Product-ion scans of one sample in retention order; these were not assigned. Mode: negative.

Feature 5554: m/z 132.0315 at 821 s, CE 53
mz	51.1915	55.0371	55.3061	91.9906	106.8599
Abundance	0.40	0.41	0.39	1.00	0.48

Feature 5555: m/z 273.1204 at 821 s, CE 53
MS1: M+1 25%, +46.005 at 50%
mz	55.9249	68.9960	73.0409	78.9297	245.8693
Abundance	0.27	1.00	0.45	0.27	0.31

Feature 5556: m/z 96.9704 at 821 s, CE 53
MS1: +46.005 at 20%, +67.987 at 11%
mz	53.0841	78.9594	79.9577	91.9905	96.9706
Abundance	0.05	1.00	0.15	0.05	0.10

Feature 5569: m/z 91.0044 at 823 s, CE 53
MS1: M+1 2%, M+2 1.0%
mz	66.6473	76.7027
Abundance	1.00	0.74

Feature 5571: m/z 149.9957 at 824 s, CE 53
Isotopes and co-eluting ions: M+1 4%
mz	50.0991	61.7266	86.8628	91.5613	106.7515	149.9963
Abundance	0.52	0.56	0.63	0.67	0.72	1.00

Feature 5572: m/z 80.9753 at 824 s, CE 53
mz	50.0361	51.9502	51.9868	54.0818	56.0767	57.0731	58.8909	58.9066	59.0605	72.0263
Abundance	0.79	0.81	0.88	1.00	0.83	0.88	0.79	0.81	0.88	0.90

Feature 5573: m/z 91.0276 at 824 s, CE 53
mz	50.3633	52.9932	53.7754	54.2605	54.2787	56.2567	88.6940
Abundance	0.98	0.84	0.90	0.76	1.00	0.88	1.00

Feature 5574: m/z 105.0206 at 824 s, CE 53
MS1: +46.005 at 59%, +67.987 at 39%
mz	51.7032	59.0138	61.0201	66.7229	70.8409	105.0205
Abundance	0.15	1.00	0.16	0.16	0.17	0.28

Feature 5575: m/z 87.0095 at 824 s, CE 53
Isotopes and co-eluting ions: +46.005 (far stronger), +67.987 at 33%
mz	50.4012	50.7900	51.7201	56.9082	62.9140	87.0100
Abundance	0.57	0.58	0.63	0.76	0.72	1.00

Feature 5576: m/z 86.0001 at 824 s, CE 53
mz	51.7451	52.7667	58.2673	60.5773	66.0807	69.7341	72.8085	73.2620	81.9962	86.0002
Abundance	0.29	0.28	0.31	0.31	0.27	0.33	0.32	0.30	0.35	1.00

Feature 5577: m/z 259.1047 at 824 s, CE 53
mz	91.9894	91.9940	95.0390	198.1093
Abundance	1.00	0.55	0.49	0.56

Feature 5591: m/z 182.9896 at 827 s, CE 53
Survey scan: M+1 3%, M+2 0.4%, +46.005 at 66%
mz	68.9958	112.9871
Abundance	1.00	0.24

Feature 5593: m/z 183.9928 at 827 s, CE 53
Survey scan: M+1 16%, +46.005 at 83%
mz	53.0600	68.9960	69.9993	72.0037	74.9244	91.9928	112.9872
Abundance	0.09	1.00	0.48	0.11	0.11	0.19	0.15

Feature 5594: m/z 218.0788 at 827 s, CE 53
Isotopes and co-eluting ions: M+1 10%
mz	54.4445	79.5956	91.9935	113.0371	134.4835	140.9463	149.4513
Abundance	0.46	0.57	1.00	0.79	0.61	0.58	0.54

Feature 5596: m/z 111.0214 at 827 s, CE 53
mz	51.4273	54.3098	72.5563	78.9596	91.9899	96.3624	111.0216
Abundance	0.40	0.45	0.42	1.00	0.46	0.43	0.83

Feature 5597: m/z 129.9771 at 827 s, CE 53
mz	61.9883	88.0412	89.9534	96.9555
Abundance	1.00	0.15	0.11	0.12

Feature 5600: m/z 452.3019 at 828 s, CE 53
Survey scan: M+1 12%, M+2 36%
mz	51.2643	54.2521	71.9874	91.9933	92.1922	109.4409	119.6603	174.7035	280.7452	338.5359
Abundance	0.30	0.25	0.29	1.00	0.34	0.28	0.30	0.31	0.32	0.32

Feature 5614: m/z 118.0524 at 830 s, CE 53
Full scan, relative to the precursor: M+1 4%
mz	72.0093	74.0249	114.0484	118.0529
Abundance	0.44	1.00	0.15	0.20

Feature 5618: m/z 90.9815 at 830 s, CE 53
mz	59.8898	69.0138	82.9220
Abundance	0.96	0.99	1.00

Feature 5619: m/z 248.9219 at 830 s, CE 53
mz	55.9629	85.0464	91.9926	221.7676
Abundance	0.51	0.49	1.00	0.69

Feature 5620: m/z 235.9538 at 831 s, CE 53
mz	52.0945	61.9884	66.1829	72.0566	73.8558	85.7447	203.7881
Abundance	0.13	1.00	0.11	0.12	0.12	0.12	0.14

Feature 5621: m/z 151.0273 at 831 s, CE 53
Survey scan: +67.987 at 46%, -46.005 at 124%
mz	50.0759	61.0619	80.0488	83.9886	91.9916
Abundance	0.22	0.29	0.26	0.25	1.00

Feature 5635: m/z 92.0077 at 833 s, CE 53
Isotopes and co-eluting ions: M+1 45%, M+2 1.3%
mz	52.0715	53.0559	57.8844	74.3719	80.1456
Abundance	0.82	0.77	1.00	0.79	0.85

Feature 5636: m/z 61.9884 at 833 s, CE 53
mz	61.9883
Abundance	1.00

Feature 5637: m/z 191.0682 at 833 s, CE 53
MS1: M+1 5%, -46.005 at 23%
mz	64.9450	65.9307	74.0251	87.9261	91.9911	102.9499	131.0477	138.8636	161.0589	184.7815	191.0688
Abundance	0.29	0.29	1.00	0.43	0.54	0.52	1.00	0.34	0.38	0.31	0.41

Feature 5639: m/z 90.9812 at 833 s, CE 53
mz	59.3632	65.6311	68.4236
Abundance	0.97	1.00	0.93

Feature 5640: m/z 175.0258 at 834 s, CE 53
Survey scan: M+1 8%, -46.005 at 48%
mz	58.0623	87.0095	90.1140	91.9912	123.1120	147.8537
Abundance	0.39	0.65	0.42	1.00	0.43	0.47

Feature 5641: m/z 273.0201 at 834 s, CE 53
mz	50.0286	68.9959	96.1088	188.1976	236.7782
Abundance	0.31	1.00	0.40	0.36	0.34

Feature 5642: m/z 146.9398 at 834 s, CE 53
mz	61.9884
Abundance	1.00

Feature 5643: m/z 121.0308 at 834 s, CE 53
mz	52.3041	58.9560	64.2343	77.6715	84.2733	121.0312
Abundance	0.46	0.49	0.50	0.51	0.52	1.00

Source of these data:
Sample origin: Mus musculus
Mass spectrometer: Thermo Q Exactive Orbitrap
Time: 4 h after injection
Treatment: vehicle (saline)
Material: duodenum intestinal content
Run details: sample source: Intestinal content; treatment group: Vehicle; chromatography: HILIC; Merck SeQuant ZIC-HILIC (150 x 2.1 mm, 5 µm)
Dataset: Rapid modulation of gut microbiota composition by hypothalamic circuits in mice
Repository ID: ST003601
